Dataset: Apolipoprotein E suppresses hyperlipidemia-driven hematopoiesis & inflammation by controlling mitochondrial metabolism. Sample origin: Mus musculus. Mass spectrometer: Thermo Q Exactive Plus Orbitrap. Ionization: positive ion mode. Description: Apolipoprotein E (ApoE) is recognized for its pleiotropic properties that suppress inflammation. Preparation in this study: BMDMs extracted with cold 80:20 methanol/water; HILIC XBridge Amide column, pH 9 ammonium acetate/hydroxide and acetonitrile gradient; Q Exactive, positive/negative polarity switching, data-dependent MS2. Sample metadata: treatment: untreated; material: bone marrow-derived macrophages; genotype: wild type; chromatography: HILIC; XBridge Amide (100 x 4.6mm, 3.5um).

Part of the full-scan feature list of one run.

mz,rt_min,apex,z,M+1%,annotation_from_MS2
146.0188,9.19,7.7e7,-,-,
186.9917,9.19,5.9e6,-,-,
64.0159,9.24,2.4e8,-,-,
679.5135,9.24,3.5e6,1,12,
762.0178,9.27,8.2e6,-,-,
187.0041,9.27,2.2e6,-,-,
186.9868,9.35,3.5e6,-,-,
104.9885,9.35,2.2e6,-,-,
64.0160,9.38,2.4e8,-,-,
105.0422,9.38,1.3e8,-,-,
515.0075,9.38,1.2e8,1,13,
679.0118,9.38,5.7e7,1,17,
843.0171,9.38,2.9e7,1,21,
720.0136,9.38,8.3e6,2,45,
638.0108,9.38,8.0e6,1,12,
884.0189,9.38,5.3e6,-,-,
761.5158,9.38,4.1e6,-,-,
104.9923,9.41,2.6e8,1,2,
597.0102,9.41,7.7e7,-,-,
268.9926,9.41,9.6e6,-,-,
802.0162,9.41,9.4e6,-,-,
147.0221,9.41,3.7e6,-,-,
843.5187,9.41,3.2e6,1,15,
638.5126,9.41,3.0e6,-,-,
66.3336,9.41,3.0e6,-,-,
763.0195,9.41,2.0e6,-,-,
64.0159,9.43,2.3e8,-,-,
802.5179,9.43,4.0e6,-,-,
64.0159,9.49,2.3e8,1,3,
146.0188,9.49,7.6e7,-,-,
761.0145,9.49,4.1e7,-,-,
556.0084,9.51,1.9e6,-,-,
64.0159,9.62,2.4e8,-,-,
146.0188,9.68,7.7e7,-,-,
79.9897,9.68,4.9e6,-,-,
134.0188,9.79,1.6e7,1,3,
790.0410,9.79,2.2e6,-,-,
298.0247,9.81,1.2e7,1,8,
216.0218,9.81,7.1e6,1,6,
380.0277,9.81,6.5e6,1,11,
462.0310,9.81,5.3e6,1,14,
626.0358,9.81,3.7e6,1,21,
162.1124,9.81,2.6e6,1,10,C7H16NO3+
544.0342,9.84,4.5e6,-,-,
64.0172,9.84,2.8e6,-,-,
708.0382,9.84,2.5e6,-,-,
64.0159,9.87,2.0e8,-,-,
184.0945,9.87,6.0e6,-,-,
202.9692,9.87,5.7e6,-,-,
154.0586,9.87,5.3e6,1,6,
200.0682,9.87,4.4e6,1,10,
90.0549,9.87,3.9e6,-,-,
176.0406,9.87,2.7e6,-,-,
132.0767,9.87,2.6e6,-,-,C4H9N3O2 [M+H]+
186.9918,9.89,6.7e6,-,-,
186.9873,9.89,3.2e6,-,-,
530.9815,9.92,2.4e6,-,-,
410.0384,9.92,2.3e6,-,-,
164.0293,9.95,6.8e6,1,5,
328.0354,9.95,3.7e6,1,7,
246.0323,9.95,3.6e6,1,7,
492.0413,9.95,2.0e6,-,-,
120.9662,9.98,2.8e6,-,-,
104.9923,10.03,2.6e8,-,-,
146.0188,10.03,7.8e7,-,-,
284.9721,10.03,9.6e6,-,-,
366.9750,10.03,5.3e6,-,-,
448.9782,10.03,3.4e6,-,-,
187.0042,10.03,2.3e6,-,-,
271.0025,10.06,5.8e6,-,-,
268.9834,10.06,4.1e6,-,-,
64.0159,10.08,2.0e8,-,-,
434.0076,10.08,1.8e7,1,22,
83.0603,10.08,5.2e6,-,-,
104.9884,10.08,2.0e6,-,-,
351.0011,10.14,2.4e8,1,9,
186.9875,10.14,3.7e6,-,-,
268.9983,10.17,4.7e8,-,-,
104.9923,10.17,2.6e8,1,2,
64.0160,10.17,2.0e8,-,-,
433.0042,10.17,1.7e8,-,-,
187.9986,10.17,1.9e7,1,18,
270.0018,10.27,3.1e7,-,-,
284.0092,10.27,4.7e6,1,8,
353.0056,10.27,4.2e6,-,-,
120.0032,10.27,3.9e6,-,-,
66.3336,10.27,2.9e6,-,-,
269.0136,10.27,2.6e6,-,-,
187.0054,10.27,2.6e6,-,-,
530.0183,10.27,2.1e6,1,12,
202.0062,10.27,2.1e6,-,-,
104.9965,10.27,1.9e6,-,-,
64.0159,10.30,2.0e8,-,-,
366.0119,10.30,2.5e6,-,-,
448.0151,10.30,2.2e6,-,-,
64.0159,10.41,1.9e8,-,-,
104.1070,10.41,3.8e7,-,-,
273.0433,10.44,1.5e7,1,8,
147.0764,10.44,1.3e7,1,6,Glutamine; C5H10N2O3 [M+H]+
601.0552,10.44,7.3e6,1,18,
765.0595,10.44,4.0e6,1,28,
130.0499,10.44,4.0e6,1,7,
355.0461,10.46,1.4e7,1,10,
258.1101,10.46,1.1e7,1,6,
437.0491,10.46,1.0e7,1,11,
448.1425,10.46,2.6e6,1,16,
169.0584,10.46,2.0e6,-,-,
280.0919,10.49,7.8e7,1,9,
191.0402,10.49,3.1e7,1,5,
362.0948,10.49,2.6e7,1,12,
537.1948,10.49,1.2e7,1,15,
519.0524,10.49,9.0e6,1,14,
444.0978,10.49,8.1e6,1,16,
296.0657,10.49,7.5e6,1,10,
526.1011,10.49,7.2e6,1,15,
683.0568,10.49,5.6e6,1,20,
608.1038,10.49,4.3e6,1,16,
847.0623,10.49,3.1e6,-,-,
690.1057,10.49,2.9e6,1,20,
619.1967,10.49,2.4e6,1,23,
64.0160,10.52,1.9e8,-,-,
104.1070,10.52,4.2e7,1,5,
105.0423,10.57,1.1e8,-,-,
162.9977,10.60,5.2e6,-,-,
266.9829,10.60,5.1e6,-,-,
348.9856,10.60,3.5e6,-,-,
594.9946,10.60,2.0e6,-,-,
245.0008,10.60,2.0e6,-,-,
184.9797,10.63,3.9e6,-,-,
430.9884,10.63,3.4e6,-,-,
512.9920,10.63,2.3e6,1,22,
64.0159,10.65,2.0e8,-,-,
228.0218,10.65,1.1e7,-,-,
150.0137,10.65,2.8e6,-,-,
314.0197,10.65,2.0e6,-,-,
268.9866,10.68,4.6e6,-,-,
186.9884,10.68,4.0e6,-,-,
350.9833,10.68,1.9e6,-,-,
64.0160,10.76,2.1e8,-,-,
666.9862,10.76,2.2e6,-,-,
260.0272,10.85,2.7e6,-,-,
424.0329,10.85,1.9e6,-,-,
64.0160,10.87,2.1e8,-,-,
105.0423,10.87,1.2e8,-,-,
517.0123,10.87,3.8e6,-,-,
238.0450,10.87,2.1e6,-,-,
625.9841,10.90,2.3e6,-,-,
374.9626,10.95,2.0e6,-,-,
104.9923,11.01,2.7e8,1,0,
598.0136,11.01,1.1e7,1,27,
186.9873,11.01,3.3e6,-,-,
66.3336,11.01,3.0e6,-,-,
802.5183,11.01,2.9e6,2,53,
584.9832,11.01,2.2e6,1,28,
64.0160,11.06,2.1e8,-,-,
788.0263,11.06,2.2e6,1,21,
192.0242,11.09,1.0e7,1,5,
214.0062,11.09,9.2e6,1,5,
296.0092,11.09,8.9e6,1,8,
378.0122,11.09,6.2e6,1,11,
460.0154,11.09,5.1e6,1,13,
148.0604,11.09,3.0e6,-,-,glutamic acid; C5H9NO4 [M+H]+
706.0233,11.09,2.8e6,1,26,
542.0188,11.12,4.9e6,1,18,
624.0205,11.12,4.2e6,1,17,
105.0423,11.14,1.2e8,-,-,
64.0160,11.23,2.2e8,-,-,
789.9890,11.23,1.9e6,-,-,
186.9953,11.31,4.3e8,-,-,
105.9956,11.31,6.6e6,-,-,
292.9595,11.33,3.0e6,-,-,
226.9878,11.33,2.6e6,-,-,
692.0071,11.33,2.1e6,-,-,
64.0160,11.36,1.3e8,-,-,
281.9936,11.36,1.3e7,1,6,
363.9965,11.36,8.2e6,1,8,
445.9995,11.36,5.5e6,1,13,
528.0030,11.36,4.0e6,1,12,
610.0048,11.36,2.9e6,1,14,
199.9906,11.39,1.3e7,1,5,
134.0447,11.39,8.8e6,1,5,
260.0119,11.39,7.8e6,1,8,
178.9927,11.39,2.3e6,-,-,
64.0160,11.42,8.6e7,-,-,
178.0087,11.42,3.3e7,1,4,
333.0281,11.42,2.3e6,1,6,
355.0098,11.42,2.1e6,-,-,
83.0604,11.44,9.2e6,-,-,
202.9693,11.50,6.7e6,-,-,
128.9535,11.50,3.8e6,-,-,
310.1132,11.50,2.6e6,1,11,
128.9535,11.58,4.7e6,-,-,
64.0160,11.61,4.8e7,-,-,
120.9663,11.61,4.1e6,-,-,
81.0448,11.66,2.9e6,-,-,
249.1082,11.66,2.3e6,1,9,
105.0423,11.69,3.0e7,-,-,
83.0604,11.69,9.7e6,-,-,
90.0550,11.69,3.4e6,-,-,
64.0160,11.75,3.7e7,-,-,
157.1700,11.75,4.0e6,1,9,
156.9485,11.86,2.9e6,1,2,
309.1292,11.89,4.4e6,1,13,
134.9665,11.89,2.9e6,1,2,
331.1111,11.89,2.1e6,1,11,
64.0160,11.92,2.6e7,-,-,
64.0160,11.97,2.5e7,-,-,
105.0423,11.97,2.0e7,-,-,
132.1020,11.97,3.9e6,-,-,
146.1652,12.00,5.1e6,1,7,spermidine; C7H19N3 [M+H]+
83.0604,12.06,8.9e6,-,-,
81.0448,12.06,2.9e6,-,-,
123.0553,12.11,3.6e6,-,-,
83.0604,12.14,9.0e6,-,-,
664.1156,12.17,7.0e6,1,25,
686.0967,12.17,2.0e6,1,24,
123.0553,12.20,8.5e6,1,6,
83.0604,12.23,9.1e6,-,-,
608.0886,12.26,2.0e6,1,21,
64.0160,12.49,1.4e7,-,-,
615.1533,12.51,4.2e6,1,21,
83.0604,12.54,8.8e6,-,-,
309.1291,12.57,6.7e6,1,16,
147.0764,12.57,3.9e6,-,-,C5H10N2O3 [M+H]+
164.9206,12.57,1.9e6,-,-,
142.9386,12.60,5.4e6,-,-,
183.9651,12.60,4.3e6,1,2,
132.1019,12.60,3.8e6,-,-,C6H14NO2+
262.8880,12.60,2.2e6,-,-,
257.9326,12.60,1.9e6,-,-,
293.0979,12.63,7.7e6,1,10,
170.0577,12.68,2.7e6,-,-,
212.0430,12.71,1.0e8,1,4,Phosphocreatine; C4H10N3O5P [M+H]+
132.0768,12.71,2.2e7,1,4,
234.0250,12.71,1.8e7,1,4,
83.0604,12.71,9.8e6,-,-,
423.0786,12.71,4.0e6,1,8,
216.0144,12.71,4.0e6,1,4,
249.9990,12.74,2.3e6,1,5,
445.0606,12.74,2.0e6,1,10,
105.0423,12.77,1.2e7,-,-,
129.1022,12.77,9.0e6,1,6,
237.9963,12.77,2.4e6,1,4,
64.0160,12.80,1.5e7,-,-,
104.9924,12.80,1.1e7,-,-,
156.0420,12.80,7.3e6,1,3,
64.0160,12.85,1.6e7,-,-,
584.0884,12.85,2.1e6,1,17,
114.0662,12.88,3.7e6,-,-,C4H8N3O+
331.0447,12.91,3.1e6,1,8,
164.0082,13.08,1.1e7,-,-,
185.9903,13.08,3.9e6,-,-,
142.0264,13.11,6.8e7,1,0,
205.0348,13.11,3.2e6,1,4,
305.0272,13.11,2.6e6,1,4,
83.0604,13.14,9.2e6,-,-,
283.0454,13.14,5.9e6,1,4,
164.0082,13.16,1.1e7,-,-,
428.0363,13.16,2.6e6,1,11,
64.0160,13.19,1.1e7,-,-,
83.0604,13.25,8.5e6,-,-,
105.0423,13.28,9.8e6,-,-,
203.1503,13.28,6.9e6,-,-,
146.1651,13.28,3.9e6,-,-,spermidine; C7H19N3 [M+H]+
132.1020,13.28,3.6e6,-,-,C6H14NO2+
104.9924,13.36,8.4e6,-,-,
64.0160,13.56,8.9e6,-,-,
304.0791,13.56,2.4e6,1,8,
104.9924,13.59,6.1e6,-,-,
276.1555,13.59,3.3e6,1,10,
64.0160,13.82,9.8e6,-,-,
184.0733,13.84,4.4e7,1,6,C5H15NO4P+
206.0553,13.84,9.7e6,1,5,
222.0292,13.84,2.2e6,1,4,
90.0550,13.87,2.3e6,-,-,
83.0604,14.01,7.4e6,-,-,
122.0812,14.47,3.9e6,-,-,
165.0509,14.47,3.0e6,1,4,
529.9857,14.47,2.2e6,1,12,
508.0028,14.50,1.3e7,1,11,
246.1812,14.50,3.6e6,1,12,
186.0581,14.50,2.1e6,-,-,
175.1189,14.56,1.2e8,1,6,Arginine; C6H14N4O2 [M+H]+
260.1969,14.56,2.7e7,1,12,
83.0604,14.56,9.3e6,-,-,
64.0160,14.56,8.6e6,-,-,
133.0972,14.56,2.8e6,1,6,
357.2493,14.56,2.4e6,1,17,
197.1008,14.58,2.0e6,-,-,
175.1189,14.67,1.2e8,-,-,Arginine; C6H14N4O2 [M+H]+
130.0863,14.67,2.3e6,-,-,
189.1597,14.70,1.5e7,1,9,
142.0265,14.70,3.2e6,-,-,
104.9924,14.70,2.4e6,-,-,
83.0604,14.72,8.9e6,-,-,
64.0160,14.72,8.2e6,-,-,
105.0423,14.72,5.6e6,-,-,
130.0863,14.81,1.6e7,1,5,C6H12NO2+
147.1128,14.86,7.4e7,1,7,
90.0550,14.86,2.2e6,-,-,
64.0160,14.89,7.6e6,-,-,
132.1019,14.89,3.5e6,-,-,C6H14NO2+
146.1652,14.92,4.5e6,-,-,spermidine; C7H19N3 [M+H]+
148.1161,14.95,4.7e6,-,-,
144.1020,14.98,2.5e6,1,8,
161.1284,15.00,2.5e7,1,8,
613.1579,15.00,1.9e7,1,25,
105.0423,15.12,5.3e6,-,-,
146.1652,15.12,4.3e6,-,-,spermidine; C7H19N3 [M+H]+
64.0160,15.14,6.4e6,-,-,
83.0604,15.23,7.5e6,-,-,
502.0022,15.29,2.6e6,1,11,
309.1655,15.31,1.9e6,1,16,
83.0604,15.49,7.1e6,-,-,
105.0424,15.49,4.5e6,-,-,
175.1439,15.51,2.5e6,1,7,
105.0424,15.86,4.2e6,-,-,
146.1652,15.86,3.2e6,-,-,spermidine; C7H19N3 [M+H]+
90.0550,15.92,1.9e6,-,-,
83.0604,16.00,6.6e6,-,-,
105.0424,16.21,3.6e6,-,-,
146.1652,16.23,3.2e6,-,-,spermidine; C7H19N3 [M+H]+
132.1020,16.23,3.1e6,-,-,C6H14NO2+
64.0160,16.47,3.8e6,-,-,
83.0605,16.52,5.9e6,-,-,
79.9898,16.55,2.3e6,-,-,
83.0604,16.84,5.9e6,-,-,
132.1019,16.93,2.9e6,-,-,
146.1652,16.93,2.7e6,-,-,spermidine; C7H19N3 [M+H]+
132.1020,17.01,2.9e6,-,-,
146.1652,17.01,2.6e6,-,-,spermidine; C7H19N3 [M+H]+
83.0604,17.28,5.3e6,-,-,
105.0424,17.33,3.2e6,-,-,
83.0604,17.57,5.7e6,-,-,
132.1020,17.57,3.0e6,-,-,C6H14NO2+
64.0160,17.86,3.2e6,-,-,
83.0604,17.89,7.1e6,-,-,
79.9898,17.89,2.3e6,-,-,
105.0424,18.09,3.3e6,-,-,
79.9897,18.26,2.8e6,-,-,
81.0448,18.26,2.0e6,-,-,
105.0424,18.41,3.6e6,-,-,
64.0160,18.41,3.5e6,-,-,
81.0448,18.41,1.9e6,-,-,
79.9897,18.46,2.9e6,-,-,
132.1019,18.49,3.0e6,-,-,
83.0604,18.58,8.4e6,-,-,
83.0604,18.78,8.6e6,-,-,
105.0424,18.78,3.7e6,-,-,
81.0448,18.81,2.0e6,-,-,
105.0423,18.92,3.6e6,-,-,
